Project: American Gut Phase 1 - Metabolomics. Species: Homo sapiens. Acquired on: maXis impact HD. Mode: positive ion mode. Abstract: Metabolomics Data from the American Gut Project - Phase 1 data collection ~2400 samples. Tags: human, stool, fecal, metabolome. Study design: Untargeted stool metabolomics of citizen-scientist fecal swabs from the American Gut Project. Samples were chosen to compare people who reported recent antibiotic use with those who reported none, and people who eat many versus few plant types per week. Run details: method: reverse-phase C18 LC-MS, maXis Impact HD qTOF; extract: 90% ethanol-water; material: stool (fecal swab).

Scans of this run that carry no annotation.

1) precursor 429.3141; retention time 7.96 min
# Peak m/z|I(rel) %
311.2939|100
89.0589|44
133.0872|37
312.2961|31
87.0428|13
267.2591|11
221.1403|10
313.2905|8
227.2049|7
102.0619|6
309.1808|6
109.1038|5
111.1153|5
97.0994|5
147.0972|5
155.1015|5
175.0939|5
95.0848|4
134.0862|4
426.7767|4
91.0724|4
113.1317|4
169.0993|4

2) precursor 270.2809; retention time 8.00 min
# Peak m/z|I(rel) %
270.2788|100
235.1694|8
159.1172|8
95.0827|6
213.0384|5

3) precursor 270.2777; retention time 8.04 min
# Peak m/z|I(rel) %
270.2770|100
165.1279|7
226.2643|4
149.1290|3

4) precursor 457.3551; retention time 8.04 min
# Peak m/z|I(rel) %
457.3553|100
311.2968|88
312.2988|36
311.2589|18
309.2848|15
384.3223|9
89.0605|9
157.1208|7
131.0686|7
173.0838|7
376.1130|7
288.0619|6
95.0864|6
200.0273|6
441.3139|6
454.3343|5

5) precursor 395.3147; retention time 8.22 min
# Peak m/z|I(rel) %
395.3114|100
393.3055|19
95.0854|18
393.2123|17
239.0841|15
393.3839|12
363.3444|12
392.7982|11
303.0779|10
112.1112|9
151.1453|9
109.1006|8
86.0947|8
130.1252|8
183.0518|8
212.1091|8
143.9625|7
375.2102|7
281.1151|7
81.0686|7
140.1035|6
125.1347|6
177.0974|6

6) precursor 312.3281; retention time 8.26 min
# Peak m/z|I(rel) %
312.3269|100
95.0865|2
201.1665|2
270.2916|2
269.3000|2
125.1314|2
128.1555|1
149.1329|1
277.1966|1
98.1002|1
275.2782|1
310.3513|1
95.0143|1
139.1384|1
238.2538|1
131.0829|1

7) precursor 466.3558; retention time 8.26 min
# Peak m/z|I(rel) %
89.0579|100
133.0834|91
199.1324|51
427.3461|44
227.2106|43
81.0340|38
111.1121|37
239.1462|37
226.0410|36
200.1329|34
243.1479|32
282.2870|31
318.1988|31
127.1528|30
178.1201|30
313.2960|30
147.0799|29
289.2701|29
295.0398|29
449.4228|29
175.1373|28
195.1375|28
126.0192|26
137.1297|24
117.0929|22
393.2387|22
85.1004|21
193.1005|21
111.0455|20
288.1266|19
298.0873|19
307.0432|18

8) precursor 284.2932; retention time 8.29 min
# Peak m/z|I(rel) %
284.2939|100
247.2525|10
199.1727|9
209.1840|8
282.2806|8
247.0798|8
135.1152|7
222.1272|7
265.2422|7
126.0525|6
157.1179|6
242.2799|5

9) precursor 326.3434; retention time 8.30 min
# Peak m/z|I(rel) %
326.3434|100
284.2943|12
213.1623|8
117.0674|6
185.1328|6
89.0586|6
307.2222|6
194.1010|6
266.1044|5
309.2909|5
234.1845|4
195.1768|4
324.3269|4

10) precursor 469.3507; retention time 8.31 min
# Peak m/z|I(rel) %
469.3505|100
467.5409|26
466.5330|26
467.2972|14
109.1033|12
467.3365|11
466.3206|10
291.3040|8
111.1148|7
349.3515|7
191.1761|5
242.2810|5
375.2270|5
323.2789|5
467.4178|5
313.2691|5
99.0462|4
238.0991|4
466.3719|4
153.1291|4
218.1900|4
424.3383|4
453.2920|4
338.3091|3
351.3231|3

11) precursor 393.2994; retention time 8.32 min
# Peak m/z|I(rel) %
393.2970|100
149.0244|12
132.1049|5
83.0804|3
391.3002|3
391.3566|3
151.1510|3
168.0376|2
205.1926|2
212.0415|2
375.1888|2
167.0272|2
197.0912|2
378.3131|1

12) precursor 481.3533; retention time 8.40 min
# Peak m/z|I(rel) %
481.3489|100
87.0425|22
101.0596|16
384.3950|10
175.1349|9
133.0984|9
479.2994|9
117.0934|9
162.9127|9
479.2429|9
210.1232|8
226.2171|8
352.3039|8
89.0614|8
113.1284|8
339.2884|8
479.2135|8
436.3733|7
359.2105|7
191.1086|6
312.3004|6
464.3959|6
327.2694|5

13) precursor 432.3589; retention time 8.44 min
# Peak m/z|I(rel) %
98.9864|100
191.0986|30
432.3536|30
164.0864|28
192.1138|27
325.3097|23
105.0669|18
229.0014|15
114.8923|12
326.3059|11
164.0679|11
165.0904|11
295.1568|11
409.1228|11
217.1213|9
413.3296|9
173.1332|9
116.9925|9
217.0101|9
150.0676|8
173.0926|8
213.0090|8
397.3632|8
166.0896|7
167.0657|7
215.9832|7
218.1300|7
413.2843|7
430.3719|7
113.0620|7
177.0585|7
194.1207|6
283.2678|6
281.1084|6
417.3885|6
311.2999|6

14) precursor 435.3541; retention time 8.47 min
# Peak m/z|I(rel) %
98.9837|100
116.9941|8
317.3270|5
194.9944|4

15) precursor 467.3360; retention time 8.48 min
# Peak m/z|I(rel) %
467.3335|100
465.3547|5
153.1268|3
84.0783|3
154.0972|3
119.0890|3
225.0443|3
229.2125|3
87.0412|3
341.2889|3
179.9067|3
199.1396|3
232.9728|3
350.2144|3
172.1145|2
320.3029|2
377.2068|2
167.0656|2
464.3863|2
143.0858|2
185.1037|2
419.0981|2
227.0264|2
446.3559|2
235.0792|2
262.0311|2
449.2906|2
419.3723|2
143.1079|2
277.2375|2
425.3429|2
248.2076|2
371.2332|2
451.4257|2
463.3846|2

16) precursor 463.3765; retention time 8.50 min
# Peak m/z|I(rel) %
311.2934|100
447.4138|22
448.4105|18
127.0763|17
312.2990|16
445.3739|11
461.3715|11
89.0579|11
139.0768|9
121.1006|9
225.0525|8
375.3600|8
229.1895|7
447.3012|7
134.0939|7
133.0872|6
169.0706|6
177.1609|6
227.1974|6
319.2902|6
140.0755|6
277.1704|6
149.0631|6
223.0634|6
352.3052|6
326.2928|5
373.3015|5
461.2098|5
461.4292|5
100.9845|5
333.0975|5
128.0790|5
313.3045|5
460.3830|5
81.0716|5
159.1223|5

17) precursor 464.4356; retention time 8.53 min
# Peak m/z|I(rel) %
311.2985|100
312.2982|41
447.4108|35
195.1221|25
227.2057|22
448.4115|19
403.3677|17
133.0854|16
270.3079|10
313.3135|10
187.1447|8
141.1658|7
223.0573|7
89.0587|7
134.0883|7
461.2870|7
197.9439|7
404.3840|6
283.1822|6
461.3911|6
97.0997|6
214.1530|6
225.0427|6
241.2153|6
403.4022|6
111.1095|5
137.1298|5
300.0579|5
135.1220|5
462.3667|5
163.1557|5
267.1414|5
285.0113|5
449.4191|5
117.0899|5
273.8347|5

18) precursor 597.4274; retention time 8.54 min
# Peak m/z|I(rel) %
227.2029|100
595.3749|29
87.0437|20
117.0945|19
311.3115|18
595.4157|16
595.8689|15
312.2999|13
255.2377|11
279.2231|10
89.0604|10
199.1714|8
389.2524|8
243.1508|7
595.4671|7
189.1303|7
310.3145|7
269.7211|7
297.2474|6
449.3941|6
463.2780|6
313.3052|6
315.2556|6
205.8014|6
448.4222|6
214.1394|6
292.2270|6
315.7102|6
202.1528|5
289.2133|5
469.3419|5
135.1201|5
582.5025|5
359.2809|5
159.1346|5
221.1325|5

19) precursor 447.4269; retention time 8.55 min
# Peak m/z|I(rel) %
133.0849|100
195.1264|84
445.2408|72
89.0605|42
177.1129|38
141.1596|30
341.3392|27
342.3459|20
189.1314|19
311.2984|17
427.3511|16
429.0976|16
112.1110|15
111.1178|15
196.1240|15
399.3799|15
85.0976|14
213.0750|14
134.0909|13
153.0961|12
256.2379|11
266.2234|11
342.8996|11
368.3026|11
91.0776|10
225.0607|10
98.9838|10
400.2371|10
87.0408|9
179.0732|9
183.2146|9
227.0421|9
375.3505|9
431.3441|9
342.9931|8
151.0952|7

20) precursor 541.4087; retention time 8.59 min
# Peak m/z|I(rel) %
541.4044|100
227.1982|46
87.0430|37
282.2800|33
117.0894|13
283.2876|13
175.1312|12
538.5320|11
133.0940|10
123.0962|10
228.2118|10
301.3135|10
204.1560|9
329.1880|9
419.3983|9
333.3311|9
312.2957|9
258.1702|8
156.0975|8
429.2888|8
539.4263|8
300.3116|8
304.2376|8
323.2571|8
107.0857|7
145.0840|7
185.1167|7
177.1125|7
221.1358|7
256.2621|7
287.1498|7
522.4239|7
169.0994|7
291.2264|7
467.8531|7
330.2881|6

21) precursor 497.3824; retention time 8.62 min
# Peak m/z|I(rel) %
497.3826|100
494.5667|16
495.5687|4
98.9850|4
139.1492|4
177.1114|3
97.1003|3
495.5104|3
145.1263|2
237.2632|2
117.0845|2
494.4195|2
127.0850|2
377.3811|2
317.3116|2
319.2139|2
494.4573|2
495.3901|2
137.1329|2
179.1829|2
311.2736|2
121.1028|2
257.1763|1
495.2553|1
378.3821|1
114.1348|1
160.0584|1
244.1126|1
477.3550|1
313.2998|1
144.0744|1
468.3935|1
261.2561|1
319.3046|1
416.1834|1

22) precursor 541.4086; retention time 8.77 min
# Peak m/z|I(rel) %
541.4102|100
282.2787|15
87.0445|7
311.2976|7
539.4055|6
539.4534|5
538.4050|5
88.0448|4
272.1732|4
421.4024|4
539.9020|4
135.1185|4
140.0189|4
415.8785|4
241.2174|4
85.0999|3
186.1232|3
374.0929|3
312.1908|3
117.0919|3
175.1532|3
283.2491|3
539.5043|3
145.0837|3
207.0050|3
450.3610|3
142.0263|3
479.2642|3
492.4319|3
367.3427|3
535.4951|3
284.3045|2
525.4043|2
205.1003|2
365.3383|2
425.2791|2

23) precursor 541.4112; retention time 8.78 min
# Peak m/z|I(rel) %
541.4118|100
87.0430|22
283.2912|8
538.4327|8
89.0577|8
347.8189|7
282.2870|7
300.3212|6
256.2556|6
538.3743|5
339.2998|5
538.5146|4
99.0801|4
115.0762|4
228.2124|4
520.4702|4
145.0745|4
359.2108|4
441.8983|4
522.5081|4
211.2074|4
299.3110|4
465.3808|4
129.0720|4
225.0686|4
284.2862|4
321.2881|4
117.0928|4
369.3534|4
482.4070|4
539.4330|3
538.2048|3
285.2945|3
291.2180|3
133.0853|3
264.2748|3

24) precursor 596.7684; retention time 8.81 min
# Peak m/z|I(rel) %
86.0609|100
117.0909|97
311.2918|63
87.0430|58
175.1363|39
310.3095|33
227.2025|27
593.5958|26
117.0535|25
144.1014|24
87.0623|22
233.1782|21
186.7897|21
312.3012|19
594.6136|16
99.0795|16
309.3229|15
278.2061|15
291.2161|14
282.2824|13
283.2791|13
160.1191|12
292.2324|12
392.2661|11
131.0941|11
309.2493|11
159.0870|11
563.3665|11
355.0743|11
264.1894|10
310.2275|10
255.1618|10
102.0799|10
189.1424|10
260.1891|10
465.3474|9

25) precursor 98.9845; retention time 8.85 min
# Peak m/z|I(rel) %
98.9849|100
80.9730|11

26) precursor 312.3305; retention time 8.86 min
# Peak m/z|I(rel) %
312.3285|100
266.1910|10
270.3151|9
127.1112|8
107.0813|7
131.0829|7
310.2346|5
123.0670|4
125.0949|4

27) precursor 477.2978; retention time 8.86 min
# Peak m/z|I(rel) %
98.9842|100
267.1741|15
365.1628|11
435.3687|9
116.9997|4

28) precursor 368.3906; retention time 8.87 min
# Peak m/z|I(rel) %
368.3919|100
172.1760|8
100.0797|6
183.1865|6
162.1448|4
131.0871|3
257.2353|3
201.2024|3
256.2643|3
202.2105|3
175.1338|3
315.2994|3
214.1618|2
282.3073|2
186.1853|2
366.3875|2
212.2374|2
228.2371|2
147.1012|2
214.2241|2
309.2800|2
339.3388|2
365.7143|2

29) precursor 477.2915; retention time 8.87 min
# Peak m/z|I(rel) %
98.9846|100
365.1686|16
435.3622|15
116.9967|11
267.1728|10
253.0409|6
421.2336|4

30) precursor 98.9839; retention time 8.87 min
# Peak m/z|I(rel) %
98.9841|100
80.9729|7

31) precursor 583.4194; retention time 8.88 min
# Peak m/z|I(rel) %
583.4178|100
562.5162|16
255.2302|15
284.2662|12
563.5079|11
581.4476|10
264.2665|9
558.0212|8
568.5287|8
171.1365|8
183.1254|8
175.1366|7
161.1196|7
189.1622|7
341.3430|7
309.0978|7
464.4149|7
133.0844|6
100.0737|6
281.2987|6
256.2336|6
311.2988|6
313.1725|6
319.2301|6
367.3161|6
183.2135|5
310.3116|5
319.1236|5
421.2848|5
580.8885|5
139.0744|5
271.2634|5
563.4554|5
283.2374|5
270.2787|5
287.2220|5

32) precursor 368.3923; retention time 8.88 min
# Peak m/z|I(rel) %
368.3888|100
325.7292|7
184.1901|6
168.0701|6
353.7224|5
227.1763|5
88.0771|5
298.3096|4
256.2597|4
169.1001|4
185.1582|4
269.2616|4
366.3694|3

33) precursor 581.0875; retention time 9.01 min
# Peak m/z|I(rel) %
566.5536|100
548.5416|99
284.2973|78
266.2847|47
255.2374|26
117.0882|20
123.1185|20
567.5625|20
302.3149|19
579.5464|18
89.0592|17
202.1140|16
282.2802|16
227.2062|15
530.5287|14
564.5485|14
549.5529|14
535.5248|14
115.0762|13
536.5793|13
149.1300|13
565.5349|13
109.1020|12
407.3965|12
222.1906|12
133.0860|12
401.4471|12
118.0951|11
140.1306|11
293.2427|11
367.2760|11
180.1447|11
248.1630|11
233.1711|10
334.2532|10
545.4783|10

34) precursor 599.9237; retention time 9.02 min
# Peak m/z|I(rel) %
227.1983|100
255.2365|52
87.0435|47
145.0885|39
599.9203|38
203.1290|32
133.0872|25
180.9871|16
117.0944|15
305.2529|15
124.0882|15
565.5016|15
588.9233|15
591.9294|15
84.0452|14
135.0848|13
173.1602|13
256.2403|13
315.1754|13
322.2144|13
371.2367|13
584.3958|13
89.0585|13
296.2386|12
390.1198|12
121.0949|12
188.0928|12
320.2616|12
557.4988|12
589.3629|12
203.0328|11
261.1660|11
512.3997|11
423.4027|11

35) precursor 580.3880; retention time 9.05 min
# Peak m/z|I(rel) %
580.3912|100
255.2308|25
282.2761|15
578.4162|9
283.2854|9
564.5357|8
227.1982|7
117.0879|7
341.3121|6
577.5267|6
175.1399|6
177.1172|6
256.2360|6
161.1310|6
102.0717|6
233.1792|6
244.1677|6
563.4987|5
186.1248|5
243.0746|5
337.2367|5
399.2589|5
214.1417|4
540.5128|4
215.1407|4
226.9314|4
352.2316|4
281.3025|4
283.1703|4
239.1517|4
297.2424|4
559.4841|4
319.2220|4

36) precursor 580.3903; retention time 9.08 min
# Peak m/z|I(rel) %
580.3870|100
117.0916|12
255.2351|9
81.0296|7
564.5444|7
281.2971|7
299.2550|6
227.1993|6
300.2580|6
311.3008|6
199.1669|6
524.8597|6
578.5351|6
87.0459|5
578.5007|5
296.2598|5
307.2719|5
244.1683|5
253.2515|5
371.2385|5
280.2624|5
577.9224|5
545.3733|5
252.7158|4
496.3439|4
515.4352|4
267.1718|4
278.2137|4
562.4934|4
578.4092|4
578.8615|4
263.2024|4
233.1774|3
313.2658|3
363.3372|3
460.7780|3

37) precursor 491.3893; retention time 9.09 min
# Peak m/z|I(rel) %
491.3839|100
98.9836|26
87.0471|17
122.1122|13
185.1633|11
392.6846|10
474.4041|9
489.3316|9
222.1161|9
279.2248|9
435.3695|9
367.3517|8
93.0700|8
134.1012|8
314.2558|8
149.1269|7
181.0706|7
201.1657|7
465.3793|7
489.3790|7
121.0626|7
157.0993|7
226.1280|7
361.2095|7
171.0839|7
280.1857|7
327.3056|6
199.1108|6
239.1461|6
267.3119|6
335.3447|6
368.3501|6
433.3143|6
489.1754|6
473.3405|5
161.0584|5

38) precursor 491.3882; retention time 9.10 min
# Peak m/z|I(rel) %
491.3889|100
98.9844|20
267.1764|20
488.3311|15
489.2758|14
432.4178|13
489.3773|12
107.0471|11
147.1147|11
239.1395|11
236.1562|11
225.1213|10
435.3535|9
177.1287|9
215.1805|9
119.0597|9
274.7359|8
329.3192|8
395.3872|8
105.0715|7
109.0993|7
111.1176|7
268.2993|7
319.1540|7
489.3199|7
138.1383|7
207.2071|7
474.3620|7
171.1203|7
476.3853|7
173.0297|7
184.2149|7
216.1887|7
373.1911|7
380.3321|7
475.4408|7

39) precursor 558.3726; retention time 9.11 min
# Peak m/z|I(rel) %
558.3723|100
124.0868|67
87.0434|19
556.3864|19
117.0885|18
255.2324|18
118.0960|17
537.5170|17
555.4325|17
556.5255|16
135.1137|15
77.0606|14
219.1432|13
279.2297|13
107.0807|12
122.0627|12
264.2701|12
171.1484|12
185.1234|12
133.1027|11
175.1515|11
117.0675|10
139.1474|10
319.1497|10
504.3299|10
543.4804|10
555.9017|10
228.2065|10
234.1944|10
108.0837|10
133.0829|10
116.0777|9
99.0810|9
203.1796|9
267.2083|9
285.2970|9

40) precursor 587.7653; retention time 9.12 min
# Peak m/z|I(rel) %
117.0890|100
175.1307|71
586.0405|65
584.4247|40
87.0440|39
233.1744|38
166.1358|29
150.0959|25
133.0874|23
283.2720|23
118.0908|21
293.2744|21
348.2406|21
286.2971|21
124.0052|20
306.2055|20
77.0583|19
142.0849|19
558.0085|19
127.1096|19
217.1961|19
187.1506|18
209.1063|18
366.2590|18
176.1349|17
305.7040|17
303.3018|17
544.3672|17
115.1088|16
285.2760|16
289.9005|16
174.0563|15
291.2205|15
274.2160|15
307.2502|15
329.9574|15
